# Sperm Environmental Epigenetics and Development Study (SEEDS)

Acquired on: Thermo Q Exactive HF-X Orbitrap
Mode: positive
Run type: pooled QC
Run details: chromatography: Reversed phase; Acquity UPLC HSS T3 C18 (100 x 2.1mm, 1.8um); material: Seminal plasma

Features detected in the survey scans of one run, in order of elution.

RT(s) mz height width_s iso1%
557 195.0992 4.8e7 7 9
560 351.2163 5.7e7 5 22
563 149.0122 6.6e7 15 -
564 116.9859 4.4e7 22 -
566 139.0730 3.9e7 24 -
572 391.2087 1.1e9 5 22
572 351.2163 9.4e8 5 22
572 333.2057 7.6e8 5 22
572 315.1952 6.7e8 5 21
572 297.1846 2.8e8 5 22
572 279.1741 4.5e7 5 23
572 407.1738 3.2e7 6 24
572 287.2003 3.0e7 5 -
572 261.1847 2.9e7 5 19
572 231.1378 2.8e7 5 -
575 393.2244 2.1e8 5 22
575 317.2109 7.7e7 5 22
575 353.2320 6.7e7 5 23
575 335.2214 6.4e7 8 21
575 299.2003 3.8e7 8 23
580 149.0122 7.1e7 20 -
580 164.9845 5.8e7 24 -
580 116.9859 4.7e7 21 2
583 139.0731 4.0e7 9 -
586 393.2244 3.3e8 4 22
586 317.2108 1.6e8 4 21
586 353.2319 1.2e8 4 22
586 299.2003 9.6e7 4 21
586 335.2213 7.5e7 4 20
587 391.2088 7.5e7 6 22
587 351.2163 4.0e7 6 20
596 464.3004 2.9e7 5 27
597 393.2243 1.1e9 5 22
597 317.2107 8.5e8 5 22
597 335.2212 7.4e8 5 21
597 353.2318 7.3e8 5 22
597 299.2002 3.7e8 5 22
597 289.2158 7.6e7 5 18
597 349.2369 7.4e7 5 -
597 275.2002 6.7e7 5 20
597 263.2002 5.4e7 5 18
597 273.1845 4.7e7 5 17
597 409.1894 3.6e7 5 20
597 271.2053 3.5e7 5 -
597 291.1951 3.5e7 5 -
597 281.1897 2.8e7 5 -
600 319.2265 8.4e7 5 -
605 247.1691 4.6e7 4 16
605 323.1826 3.6e7 4 -
609 139.0729 4.9e7 16 -
611 393.2244 7.7e7 8 22
611 353.2319 3.4e7 8 22
614 149.0122 8.0e7 8 -
614 116.9859 4.9e7 25 -
621 405.2245 3.3e7 4 22
624 373.1983 8.1e8 6 21
624 333.2057 7.3e8 4 21
624 315.1952 5.0e8 4 21
624 297.1847 1.1e8 6 19
624 351.2163 4.1e7 7 22
624 389.1632 3.9e7 7 20
628 139.0730 5.4e7 21 -
628 116.9859 5.1e7 6 -
631 116.9859 4.8e7 15 -
635 417.2247 3.0e7 6 24
637 375.2140 1.8e8 6 22
637 335.2214 1.5e8 5 22
637 317.2109 6.2e7 5 21
637 299.2004 2.9e7 6 21
648 299.2004 8.0e7 4 22
649 375.2140 3.1e8 4 21
649 335.2214 1.0e8 4 22
649 317.2109 8.8e7 4 22
651 149.0122 8.4e7 21 -
651 166.9849 2.9e7 56 -
652 139.0730 5.8e7 11 -
652 116.9859 5.0e7 6 -
657 116.9859 5.3e7 29 -
657 419.2403 4.1e7 6 23
663 116.9860 5.2e7 11 -
665 164.9845 4.8e7 63 -
670 139.0730 6.2e7 17 -
676 349.1983 1.2e8 6 19
676 309.2058 5.7e7 6 -
676 291.1953 3.4e7 6 -
677 351.2140 5.4e7 4 19
683 349.1984 1.1e8 4 20
683 273.1847 5.7e7 4 19
683 291.1953 3.5e7 4 19
683 309.2059 3.0e7 4 21
688 149.0122 9.3e7 12 -
688 116.9860 5.4e7 11 -
691 116.9860 5.7e7 6 -
700 149.0122 9.9e7 12 -
700 139.0730 7.0e7 25 -
706 116.9860 5.5e7 10 -
708 149.0123 9.5e7 9 -
713 228.1959 1.3e8 6 14
713 282.2039 1.2e8 6 15
713 250.1777 6.6e7 6 13
714 166.9849 3.7e7 63 -
716 149.0122 9.9e7 18 -
716 116.9860 5.5e7 14 -
720 375.2141 9.4e7 6 21
720 317.2110 3.5e7 6 21
722 118.1227 2.9e7 9 -
728 377.2297 7.6e7 6 22
728 118.1227 3.1e7 31 -
728 301.2160 2.8e7 9 21
732 375.2139 9.8e8 5 22
732 317.2108 5.0e8 5 22
732 335.2213 4.6e8 5 22
732 299.2003 3.3e8 5 21
732 281.1897 5.3e7 5 -
732 329.1720 4.1e7 5 17
732 349.2370 3.6e7 5 -
732 271.2053 3.2e7 5 -
732 289.2159 2.9e7 5 -
732 265.2160 2.8e7 5 17
736 149.0122 9.6e7 10 -
736 164.9845 4.3e7 30 -
742 348.9899 4.1e7 8 8
744 377.2297 8.7e8 5 22
744 337.2371 4.2e8 5 22
744 319.2266 3.4e8 5 22
744 301.2161 3.3e8 5 22
744 351.2528 5.6e7 5 -
744 333.2422 5.3e7 5 23
744 291.2317 2.9e7 5 -
747 288.2896 8.3e7 5 18
747 398.2414 6.6e7 5 -
747 376.2594 3.3e7 5 21
749 149.0122 1.0e8 8 -
749 379.2453 5.0e7 4 -
749 166.9849 4.2e7 30 -
749 303.2317 3.3e7 4 21
762 288.2896 6.8e7 6 17
764 249.1096 4.5e7 5 -
765 116.9859 5.6e7 8 -
771 149.0122 1.0e8 20 -
771 166.9849 4.3e7 13 -
771 118.1227 3.3e7 27 -
771 311.1464 2.7e7 5 -
775 357.2035 2.0e8 5 22
775 317.2111 8.4e7 5 22
775 299.2005 7.3e7 5 22
779 164.9845 4.4e7 20 -
781 335.2215 5.0e7 5 21
782 139.0731 7.1e7 6 -
785 116.9860 5.1e7 8 -
785 239.1617 4.5e7 6 13
787 359.2192 6.6e7 6 20
787 301.2161 3.8e7 6 23
790 116.9860 5.6e7 12 -
791 149.0123 1.0e8 12 4
793 166.9849 4.9e7 36 -
799 149.0122 1.0e8 5 -
804 149.0123 1.0e8 17 -
804 116.9859 5.3e7 8 -
804 249.1825 5.3e7 6 -
804 164.9846 4.6e7 28 -
806 316.3210 5.5e7 6 20
810 118.1228 3.6e7 11 -
812 249.1825 5.7e7 5 16
812 116.9860 5.4e7 14 -
818 116.9860 5.2e7 9 -
818 316.3209 3.6e7 6 19
824 118.1227 3.6e7 11 -
831 149.0123 1.0e8 25 -
831 118.1227 3.7e7 16 -
831 235.1692 3.4e7 5 16
843 120.9795 2.8e7 19 -
845 149.0123 9.0e7 8 -
846 139.0731 9.0e7 41 -
853 166.9850 5.6e7 52 -
853 120.9795 2.9e7 13 -
854 118.1227 3.7e7 13 -
859 335.1253 1.6e8 5 20
864 301.1410 1.8e8 6 17
864 149.0233 6.0e7 8 9
864 181.0496 3.3e7 6 10
864 279.1590 2.9e7 6 17
865 149.0123 8.3e7 6 -
872 149.0122 7.9e7 6 -
872 118.1227 4.0e7 20 -
872 120.9795 3.0e7 27 -
875 149.0122 6.5e7 11 -
881 139.0730 8.6e7 17 -
887 120.9795 2.8e7 13 -
894 139.0731 7.9e7 17 -
897 166.9849 6.0e7 45 -
897 164.9846 4.9e7 97 -
897 118.1227 4.2e7 15 -
897 120.9795 3.1e7 18 -
902 449.2875 7.5e7 5 -
902 309.2035 6.4e7 6 -
903 357.2788 4.8e8 4 -
903 415.2819 2.6e8 4 -
904 537.3403 8.2e7 4 -
906 581.3666 8.1e7 4 -
